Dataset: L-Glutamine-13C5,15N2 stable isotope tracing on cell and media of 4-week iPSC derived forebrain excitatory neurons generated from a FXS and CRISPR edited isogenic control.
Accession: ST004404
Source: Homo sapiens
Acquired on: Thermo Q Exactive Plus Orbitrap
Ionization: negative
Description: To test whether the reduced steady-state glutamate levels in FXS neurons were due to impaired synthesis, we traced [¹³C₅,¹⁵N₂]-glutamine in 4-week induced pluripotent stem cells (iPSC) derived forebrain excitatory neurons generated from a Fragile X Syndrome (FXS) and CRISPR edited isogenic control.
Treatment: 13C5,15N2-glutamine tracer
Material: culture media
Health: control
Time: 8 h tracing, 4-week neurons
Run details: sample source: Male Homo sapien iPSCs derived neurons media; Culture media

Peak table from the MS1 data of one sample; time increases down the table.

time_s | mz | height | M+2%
410 | 360.131 | 1.2e5 | -
414 | 74.992 | 9.8e4 | -
414 | 288.049 | 9.7e4 | -
416 | 242.052 | 1.4e5 | -
416 | 287.052 | 8.8e4 | -
417 | 132.056 | 6.4e5 | -
417 | 153.016 | 1.1e5 | -
417 | 315.094 | 9.5e4 | -
419 | 113.023 | 4.4e5 | -
419 | 71.012 | 3.4e5 | -
419 | 323.079 | 3.0e5 | -
419 | 366.109 | 2.4e5 | -
419 | 143.034 | 1.7e5 | -
419 | 322.083 | 7.5e4 | -
420 | 76.969 | 6.6e5 | -
420 | 344.102 | 9.4e4 | -
421 | 196.074 | 1.4e5 | -
423 | 132.056 | 7.3e5 | -
423 | 91.029 | 5.1e5 | -
423 | 213.089 | 1.0e5 | -
423 | 216.089 | 9.6e4 | -
423 | 190.073 | 8.1e4 | -
423 | 116.024 | 7.8e4 | -
423 | 150.030 | 7.2e4 | -
423 | 255.822 | 1.3e5 | -
423 | 257.819 | 1.0e5 | -
424 | 258.982 | 7.3e5 | 99
424 | 270.946 | 2.1e5 | 94
424 | 137.035 | 1.0e5 | -
424 | 142.916 | 7.8e4 | -
426 | 252.884 | 1.4e5 | -
426 | 254.882 | 1.3e5 | -
427 | 197.807 | 5.0e5 | -
427 | 167.836 | 1.8e5 | -
427 | 164.835 | 1.2e5 | -
427 | 228.009 | 8.9e4 | -
427 | 170.832 | 8.3e4 | -
429 | 173.008 | 4.1e5 | -
429 | 142.998 | 3.3e5 | -
429 | 111.008 | 2.3e5 | -
429 | 226.012 | 2.2e5 | -
429 | 208.985 | 1.7e5 | -
429 | 305.045 | 1.5e5 | -
429 | 323.038 | 9.8e4 | -
429 | 182.824 | 9.1e4 | -
429 | 163.024 | 7.5e4 | -
429 | 471.079 | 7.5e4 | -
429 | 112.987 | 7.4e4 | -
429 | 328.169 | 1.2e5 | -
430 | 80.964 | 6.4e5 | -
430 | 361.008 | 5.9e5 | 6
430 | 160.841 | 4.7e5 | -
430 | 262.996 | 3.7e5 | -
430 | 260.998 | 3.6e5 | -
430 | 99.007 | 3.3e5 | -
430 | 369.121 | 3.0e5 | -
430 | 318.010 | 1.6e5 | -
430 | 360.011 | 1.5e5 | -
430 | 140.871 | 9.7e4 | -
430 | 303.002 | 9.3e4 | -
430 | 136.891 | 9.0e4 | -
430 | 368.125 | 7.9e4 | -
430 | 329.153 | 7.2e4 | 57
430 | 319.007 | 6.3e5 | 29
430 | 282.034 | 3.6e5 | -
430 | 325.095 | 1.3e5 | -
430 | 316.981 | 7.5e4 | -
432 | 162.842 | 4.4e5 | -
432 | 136.876 | 3.2e5 | -
432 | 239.004 | 2.5e5 | -
432 | 110.975 | 1.9e5 | -
432 | 473.095 | 1.0e5 | -
432 | 269.014 | 8.5e4 | -
432 | 168.831 | 7.6e4 | -
432 | 293.055 | 1.9e5 | 39
433 | 164.038 | 4.5e5 | -
433 | 138.874 | 3.3e5 | -
433 | 314.906 | 2.7e5 | -
433 | 336.899 | 2.7e5 | 15
433 | 209.934 | 2.5e5 | -
433 | 253.087 | 1.9e5 | -
433 | 154.946 | 1.6e5 | -
433 | 311.912 | 1.6e5 | -
433 | 110.925 | 1.2e5 | -
433 | 116.003 | 1.2e5 | -
433 | 211.931 | 1.2e5 | -
433 | 112.922 | 1.1e5 | -
433 | 330.919 | 6.8e5 | 41
433 | 406.903 | 1.6e5 | -
433 | 371.009 | 1.2e5 | -
434 | 144.869 | 2.7e5 | -
434 | 329.923 | 1.7e5 | -
434 | 389.020 | 1.6e5 | -
434 | 311.043 | 1.0e5 | -
434 | 370.013 | 8.4e4 | -
434 | 154.061 | 7.1e4 | -
435 | 288.909 | 5.8e5 | -
436 | 312.909 | 6.1e5 | -
436 | 276.932 | 3.6e5 | -
436 | 169.097 | 3.1e5 | -
